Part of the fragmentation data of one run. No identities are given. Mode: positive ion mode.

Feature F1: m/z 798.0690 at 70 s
116.0703;30
138.0590;21
213.0896;29
244.1284;71
259.0913;41
262.1360;31
315.1167;28
391.1800;100
391.3525;21
444.1732;21
522.1375;23
551.2581;21
576.2556;39
577.2466;21
613.1945;22
677.6866;33
780.3329;22
781.3261;34

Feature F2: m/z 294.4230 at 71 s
86.0178;11
102.0561;8
129.0992;8
135.0340;10
138.0630;8
154.0505;8
165.1023;9
227.0713;9
230.1395;47
231.9810;9
248.1469;14
258.1379;23
259.1077;10
276.1452;100
277.1093;8
277.1472;37
278.1468;10
286.2509;9

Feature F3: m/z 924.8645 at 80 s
259.9926;5
321.0851;6
454.9273;5
566.9653;6
677.9855;6
759.0827;5
789.9890;9
921.9255;5
922.0106;100
922.4805;5
922.6277;5
923.0204;31
923.0989;4

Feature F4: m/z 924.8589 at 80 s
203.0555;5
212.9072;5
244.0644;5
325.1156;4
538.8354;4
565.9623;4
631.5989;4
677.9679;5
678.0093;4
723.7290;4
789.9859;10
841.4949;5
850.4464;4
853.3206;6
866.0131;4
921.0200;5
922.0112;100
923.0187;26

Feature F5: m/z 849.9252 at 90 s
163.0668;10
240.8715;9
265.0125;17
283.0190;40
283.0570;7
284.0237;11
366.9713;7
436.8151;8
496.9563;7
522.0430;8
525.0392;100
526.0421;15
530.0142;7
560.9656;7
563.0596;7
687.0910;29
689.0687;9
703.0590;9

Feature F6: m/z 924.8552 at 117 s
565.9650;9
598.2663;7
624.7369;8
678.0704;8
697.8621;7
740.6102;8
790.0011;12
798.8010;8
920.8675;9
921.0728;8
922.0085;100
922.4318;7
922.9971;28
923.1179;5

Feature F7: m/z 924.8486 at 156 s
569.9182;8
659.8840;7
677.9740;13
790.0074;5
801.7248;8
824.6550;7
921.8849;8
922.0112;100
922.7697;5
923.0121;15
923.1296;7

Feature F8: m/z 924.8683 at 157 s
531.7219;8
567.0062;8
657.9644;6
677.9805;10
731.2763;9
769.9774;7
844.7318;8
916.3187;8
921.9037;7
922.0108;100
923.0138;34

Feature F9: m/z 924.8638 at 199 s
254.9651;6
431.9346;7
478.2952;6
503.5193;6
651.0098;14
677.9674;5
789.9653;10
790.9761;10
876.8541;6
922.0092;100
922.1359;7
922.7836;6
923.0170;16

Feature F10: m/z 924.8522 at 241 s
260.0719;9
441.9978;7
453.9433;8
677.9852;12
678.9836;8
760.5703;7
784.7578;7
789.9824;9
790.2960;7
798.4769;9
861.4296;6
879.1188;10
922.0105;100
923.0138;21

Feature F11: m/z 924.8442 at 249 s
678.0117;11
766.4589;6
775.7510;6
789.9957;5
791.0021;5
793.9872;6
921.8807;7
922.0124;100
923.0058;20

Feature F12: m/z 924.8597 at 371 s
232.9220;6
321.9267;6
407.1421;6
518.8258;5
565.9604;5
571.0048;6
677.9868;6
678.0357;7
712.3115;6
767.7802;6
784.9639;6
785.9174;8
789.9971;10
922.0114;100
922.2587;6
923.0108;22

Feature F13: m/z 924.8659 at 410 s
279.1617;6
538.7762;6
554.8112;7
649.1692;7
677.9814;12
789.9764;8
791.0116;6
871.4427;6
887.7508;6
920.4583;7
922.0149;100
922.2100;15
923.0120;39

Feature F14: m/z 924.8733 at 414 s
321.9286;7
339.9464;7
454.9289;7
542.8613;7
565.9819;5
629.8408;6
657.9677;5
677.9772;5
789.9894;5
825.4933;7
828.9952;5
841.3215;5
852.1178;6
921.9193;5
922.0125;100
922.1306;7
922.1806;5
923.0170;38

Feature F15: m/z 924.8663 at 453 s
321.1149;9
341.9333;8
422.8419;7
528.6368;9
565.9717;13
678.9622;8
780.6875;9
789.9911;5
828.5474;10
921.8697;8
922.0146;100
922.1188;7
922.1778;11
923.0129;27
923.2142;8

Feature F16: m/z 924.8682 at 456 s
173.0469;5
183.0161;6
256.9718;7
319.9436;7
365.1413;6
378.0610;6
533.0518;7
640.8478;6
679.7879;5
703.0975;6
789.9713;7
825.0765;6
867.8993;7
879.3538;7
912.4243;6
920.0661;6
922.0140;100
923.0177;31

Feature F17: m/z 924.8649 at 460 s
95.0105;6
522.2701;5
541.0630;6
565.9504;5
565.9876;7
635.9731;5
657.1396;7
663.0995;6
677.2468;5
678.9719;6
700.8185;5
704.6948;7
792.2801;6
793.0139;5
833.9840;6
899.6669;6
922.0133;100
923.0138;22

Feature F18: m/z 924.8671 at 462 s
129.0636;7
249.1151;5
315.1619;7
522.5253;5
535.0099;7
554.8718;5
555.2842;5
657.9925;5
672.9670;5
673.9072;6
743.1403;5
753.0543;5
754.8734;5
772.5706;5
880.9038;5
919.7559;8
922.0055;100
923.0070;11

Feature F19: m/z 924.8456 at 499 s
149.0680;5
364.1548;4
401.1575;5
483.0835;5
565.9548;3
660.3572;6
677.9772;4
696.1664;5
712.3851;4
790.0176;11
791.8062;6
811.7247;6
921.7269;5
922.0093;100
923.0129;18
923.1409;5

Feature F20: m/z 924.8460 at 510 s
306.1286;5
335.0494;10
352.1479;7
432.8883;6
575.7615;5
590.1376;6
591.1627;7
593.6273;6
648.7359;7
677.9831;9
789.9988;12
812.1311;7
880.1016;6
891.1669;6
896.5497;6
922.0119;100
923.0092;33
923.1064;6

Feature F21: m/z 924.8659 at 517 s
187.1335;7
193.1382;9
286.2209;8
433.9458;7
523.9669;7
612.7712;7
667.1169;6
682.5745;7
766.1255;8
771.0894;7
874.4980;7
879.3583;8
898.7255;11
920.7770;6
921.6525;7
922.0109;100
922.1873;9
923.0215;24

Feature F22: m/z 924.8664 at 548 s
171.9936;5
462.9792;5
532.9868;5
554.9090;5
567.1084;6
645.6454;6
657.0743;5
657.9722;6
658.2631;4
693.9583;5
732.5922;6
772.1898;5
782.2172;5
789.9866;11
921.8488;5
922.0135;100
922.2084;6
923.0172;19

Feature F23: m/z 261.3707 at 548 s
166.0092;59
167.9321;63
173.0833;75
211.9110;59
218.0404;100
242.2105;57
245.9245;83
256.0315;78

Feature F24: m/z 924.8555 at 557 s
244.0880;5
300.1512;6
348.0944;6
387.9938;5
433.9568;5
451.9517;6
627.6821;5
640.7583;6
663.8866;5
677.9787;10
709.2048;6
789.9908;14
846.7736;9
920.2669;5
922.0115;100
922.1325;5
923.0183;28

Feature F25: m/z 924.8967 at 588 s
230.1312;6
256.9701;7
279.1265;11
288.0375;7
357.2019;6
391.9527;7
583.2603;6
677.9743;11
731.1979;7
737.2731;8
798.9856;6
835.6616;7
839.6979;6
877.6223;6
921.4378;6
922.0134;100
922.6278;6
923.0123;39

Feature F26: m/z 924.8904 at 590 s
282.1793;7
299.9311;6
453.9565;6
558.3422;7
574.9161;6
661.1918;11
661.7546;7
663.9980;6
678.0128;10
789.9880;17
790.3215;7
845.1083;7
885.1705;6
902.3047;7
920.5384;6
921.5346;7
922.0120;100
923.0203;40

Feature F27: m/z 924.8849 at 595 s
476.2130;5
519.9986;5
677.9849;5
678.0730;5
678.9865;5
721.9013;6
760.6964;5
764.3441;5
789.9993;9
794.9336;5
922.0109;100
922.2440;5
923.0201;25
923.0792;10

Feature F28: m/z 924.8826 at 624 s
290.9310;6
433.9426;5
467.7895;5
565.9566;5
677.9983;8
725.9910;5
789.9910;7
805.8688;5
817.6868;5
839.7408;4
889.3509;4
895.5019;6
919.4250;5
921.1088;5
922.0156;100
922.1718;5
923.0170;29
923.1265;6

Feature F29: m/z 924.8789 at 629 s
177.0115;6
312.8797;5
423.0614;6
640.7515;6
767.6839;5
789.9871;13
790.9811;5
808.8847;6
816.1375;6
817.6841;7
828.2249;5
843.6801;6
851.7139;6
883.0290;6
922.0135;100
922.1929;6
923.0121;43
923.2323;5

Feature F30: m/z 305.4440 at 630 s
113.9745;69
149.0940;74
210.0425;100
263.9109;91
280.8680;62
281.9107;40
286.9199;82
288.1883;63
300.9851;66
301.2993;91
303.1426;71
303.1669;55

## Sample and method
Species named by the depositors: Microbial and fungal isolates from lichen
Acquired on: maXis
Material: agar culture extract
Data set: Lichen isolates
MassIVE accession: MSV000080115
